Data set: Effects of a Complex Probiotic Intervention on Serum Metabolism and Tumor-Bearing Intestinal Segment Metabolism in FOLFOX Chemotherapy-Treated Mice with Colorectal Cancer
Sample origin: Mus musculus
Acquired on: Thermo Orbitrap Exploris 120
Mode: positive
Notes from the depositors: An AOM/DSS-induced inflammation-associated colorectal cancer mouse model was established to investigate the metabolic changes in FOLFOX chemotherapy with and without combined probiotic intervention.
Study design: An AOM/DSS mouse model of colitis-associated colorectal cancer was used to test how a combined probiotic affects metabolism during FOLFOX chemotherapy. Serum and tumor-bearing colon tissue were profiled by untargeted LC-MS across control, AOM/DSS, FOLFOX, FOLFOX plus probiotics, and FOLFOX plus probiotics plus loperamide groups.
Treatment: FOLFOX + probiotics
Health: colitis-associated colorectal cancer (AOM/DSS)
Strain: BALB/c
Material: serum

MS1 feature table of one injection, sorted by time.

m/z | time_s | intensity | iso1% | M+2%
223.169 | 48 | 1.1e5 | - | -
195.123 | 48 | 9.6e4 | - | -
110.071 | 49 | 6.1e5 | - | -
856.583 | 49 | 3.8e5 | - | -
191.082 | 49 | 3.1e5 | - | -
596.416 | 49 | 2.2e5 | - | -
678.471 | 49 | 1.8e5 | - | -
175.050 | 50 | 2.3e5 | - | -
317.211 | 50 | 1.7e5 | - | -
180.088 | 50 | 5.6e5 | - | -
202.217 | 50 | 5.1e5 | - | -
128.082 | 50 | 2.9e5 | - | -
235.119 | 50 | 2.3e5 | - | -
199.180 | 50 | 2.3e5 | - | -
750.565 | 50 | 2.1e5 | 55 | -
237.149 | 50 | 2.1e5 | - | -
188.201 | 50 | 2.0e5 | - | -
487.299 | 50 | 1.9e5 | - | -
903.582 | 50 | 1.8e5 | - | -
416.301 | 50 | 1.7e5 | - | -
289.183 | 50 | 1.6e5 | - | -
866.533 | 50 | 1.2e5 | - | -
319.227 | 50 | 1.2e5 | - | -
186.066 | 50 | 1.1e5 | - | -
218.092 | 51 | 1.0e6 | - | -
333.206 | 51 | 6.5e5 | - | -
612.183 | 51 | 2.0e5 | - | -
402.358 | 51 | 1.9e5 | - | -
227.994 | 51 | 1.1e5 | - | -
316.212 | 51 | 1.1e5 | - | -
759.224 | 51 | 9.0e4 | - | -
520.509 | 51 | 8.6e4 | - | -
230.175 | 52 | 5.2e5 | - | -
192.050 | 52 | 3.8e5 | - | -
540.447 | 52 | 2.3e5 | - | -
132.987 | 52 | 2.1e5 | - | -
252.158 | 52 | 1.6e5 | - | -
152.071 | 52 | 1.2e5 | - | -
193.046 | 52 | 1.1e5 | - | -
144.982 | 52 | 5.7e5 | - | -
146.980 | 52 | 2.9e5 | - | -
246.170 | 52 | 2.4e5 | - | -
909.534 | 52 | 1.7e5 | - | -
893.562 | 52 | 1.4e5 | - | -
127.087 | 52 | 1.2e5 | - | -
257.113 | 52 | 1.1e5 | - | -
314.269 | 52 | 1.0e5 | - | -
88.076 | 53 | 1.7e6 | - | -
83.060 | 53 | 7.7e5 | - | -
191.077 | 53 | 6.1e5 | - | -
229.033 | 53 | 3.6e5 | - | -
106.032 | 53 | 2.3e5 | - | -
370.259 | 53 | 2.3e5 | - | -
88.039 | 53 | 2.2e5 | - | -
325.201 | 53 | 2.1e5 | - | -
148.072 | 53 | 1.9e5 | - | -
307.191 | 53 | 1.9e5 | - | -
512.307 | 53 | 1.9e5 | - | -
209.023 | 53 | 1.9e5 | - | -
803.630 | 53 | 1.4e5 | - | -
131.045 | 53 | 1.3e5 | - | -
858.591 | 53 | 1.3e5 | - | -
585.477 | 53 | 8.4e4 | - | -
524.371 | 54 | 1.0e6 | 29 | -
213.059 | 54 | 8.2e5 | - | -
258.109 | 54 | 3.6e5 | - | -
154.098 | 54 | 3.0e5 | - | -
130.065 | 54 | 2.6e5 | - | -
102.091 | 54 | 2.5e5 | - | -
253.064 | 54 | 1.5e5 | - | -
126.066 | 54 | 1.4e5 | - | -
74.099 | 54 | 1.2e5 | - | -
362.150 | 54 | 1.2e5 | - | -
850.570 | 54 | 1.0e5 | - | -
142.123 | 54 | 1.0e5 | - | -
438.105 | 54 | 9.4e4 | - | -
123.092 | 54 | 8.4e4 | - | -
601.277 | 54 | 8.3e4 | - | -
90.055 | 54 | 2.3e5 | - | -
531.270 | 54 | 2.0e5 | - | -
148.961 | 54 | 1.7e5 | - | -
357.279 | 54 | 1.7e5 | - | -
70.029 | 54 | 1.6e5 | - | -
393.225 | 54 | 1.5e5 | - | -
456.116 | 54 | 1.4e5 | - | -
234.043 | 54 | 1.4e5 | - | -
300.253 | 54 | 1.0e5 | - | -
145.076 | 55 | 7.7e5 | - | -
137.046 | 55 | 3.3e5 | - | -
326.081 | 55 | 2.6e5 | - | -
544.340 | 55 | 2.1e5 | - | -
329.140 | 55 | 1.6e5 | - | -
206.066 | 55 | 1.5e5 | - | -
353.232 | 55 | 1.5e5 | - | -
120.065 | 55 | 1.4e5 | - | -
441.049 | 55 | 1.4e5 | - | -
547.244 | 55 | 1.3e5 | - | -
457.023 | 55 | 1.3e5 | - | -
219.076 | 55 | 1.2e5 | - | -
222.058 | 55 | 1.1e5 | - | -
130.159 | 56 | 1.0e6 | - | -
169.061 | 56 | 3.6e5 | - | -
389.258 | 56 | 1.2e5 | - | -
282.222 | 56 | 8.1e4 | - | -
902.577 | 56 | 3.6e5 | - | -
273.090 | 56 | 1.3e5 | - | -
312.253 | 56 | 1.2e5 | - | -
538.484 | 56 | 1.1e5 | - | -
722.564 | 56 | 9.4e4 | - | -
151.061 | 57 | 2.9e6 | 7 | -
650.439 | 57 | 1.7e5 | - | -
176.074 | 58 | 1.2e5 | - | -
467.277 | 58 | 1.0e5 | - | -
597.420 | 58 | 8.2e4 | - | -
170.096 | 58 | 7.0e4 | - | -
283.104 | 58 | 1.9e6 | 13 | -
321.060 | 58 | 1.0e6 | 14 | -
305.086 | 58 | 7.3e5 | 14 | -
194.139 | 58 | 2.0e5 | - | -
187.071 | 58 | 9.4e4 | - | -
615.487 | 58 | 9.0e4 | - | -
352.321 | 58 | 8.2e4 | - | -
866.532 | 58 | 7.4e4 | - | -
391.284 | 58 | 7.1e4 | - | -
385.982 | 59 | 7.2e5 | 21 | 59
186.076 | 59 | 7.0e5 | - | -
138.055 | 59 | 6.2e5 | - | -
310.222 | 59 | 2.7e5 | - | -
218.212 | 59 | 2.2e5 | - | -
431.266 | 59 | 2.1e5 | - | -
453.344 | 59 | 1.4e5 | - | -
114.091 | 60 | 5.5e5 | - | -
88.022 | 60 | 2.2e5 | - | -
144.066 | 60 | 1.2e5 | - | -
107.967 | 60 | 1.0e5 | - | -
89.079 | 60 | 8.8e4 | - | -
282.191 | 60 | 1.5e5 | - | -
137.107 | 60 | 1.3e5 | - | -
239.091 | 60 | 7.0e4 | - | -
70.065 | 61 | 2.3e5 | - | -
757.588 | 61 | 1.2e5 | - | -
235.108 | 62 | 1.2e6 | 13 | -
512.468 | 62 | 8.1e5 | 36 | -
218.081 | 62 | 7.9e5 | - | -
122.081 | 62 | 5.6e5 | - | -
375.130 | 62 | 3.1e5 | - | -
165.051 | 62 | 2.7e5 | - | -
176.070 | 62 | 2.4e5 | - | -
139.915 | 62 | 1.4e5 | - | -
146.081 | 62 | 1.2e5 | - | -
520.509 | 62 | 8.8e4 | - | -
275.277 | 62 | 8.5e4 | - | -
123.941 | 62 | 7.3e4 | - | -
174.074 | 62 | 6.7e4 | - | -
184.064 | 62 | 9.8e5 | - | -
199.001 | 62 | 4.5e5 | - | -
199.999 | 62 | 3.1e5 | - | -
158.012 | 62 | 3.0e5 | - | -
87.055 | 62 | 2.9e5 | - | -
222.020 | 62 | 1.3e5 | - | -
206.046 | 62 | 1.1e5 | - | -
142.035 | 62 | 9.7e4 | - | -
166.050 | 62 | 9.1e4 | - | -
128.107 | 62 | 9.0e4 | - | -
233.092 | 62 | 7.7e4 | - | -
309.206 | 62 | 7.6e4 | - | -
687.202 | 62 | 7.4e4 | - | -
89.738 | 63 | 9.8e5 | - | -
140.002 | 63 | 8.4e5 | - | -
140.118 | 63 | 4.6e5 | - | -
277.068 | 63 | 2.4e5 | - | -
200.997 | 63 | 2.3e5 | - | -
104.107 | 63 | 1.6e5 | - | -
286.238 | 63 | 1.3e5 | - | -
872.613 | 63 | 1.1e5 | - | -
104.992 | 63 | 9.3e4 | - | -
930.568 | 63 | 8.9e4 | - | -
174.185 | 64 | 2.2e6 | 13 | -
510.452 | 64 | 4.6e5 | 37 | -
181.028 | 64 | 4.3e5 | - | -
101.071 | 64 | 2.4e5 | - | -
100.076 | 64 | 2.3e5 | - | -
158.972 | 64 | 1.4e5 | - | -
175.985 | 64 | 7.8e4 | - | -
136.062 | 64 | 2.7e5 | - | -
743.574 | 64 | 1.2e5 | - | -
452.395 | 64 | 1.2e5 | - | -
767.578 | 64 | 7.0e4 | - | -
393.225 | 65 | 1.3e5 | - | -
125.107 | 65 | 8.1e4 | - | -
183.061 | 65 | 8.1e4 | - | -
932.579 | 65 | 7.2e4 | - | -
89.962 | 66 | 1.6e6 | - | -
98.975 | 66 | 1.5e5 | - | -
178.071 | 66 | 1.5e5 | - | -
829.619 | 66 | 2.0e6 | 47 | -
847.608 | 66 | 1.4e6 | 48 | 20
845.593 | 66 | 1.3e6 | 48 | -
98.071 | 66 | 5.6e5 | - | -
85.076 | 66 | 5.1e5 | - | -
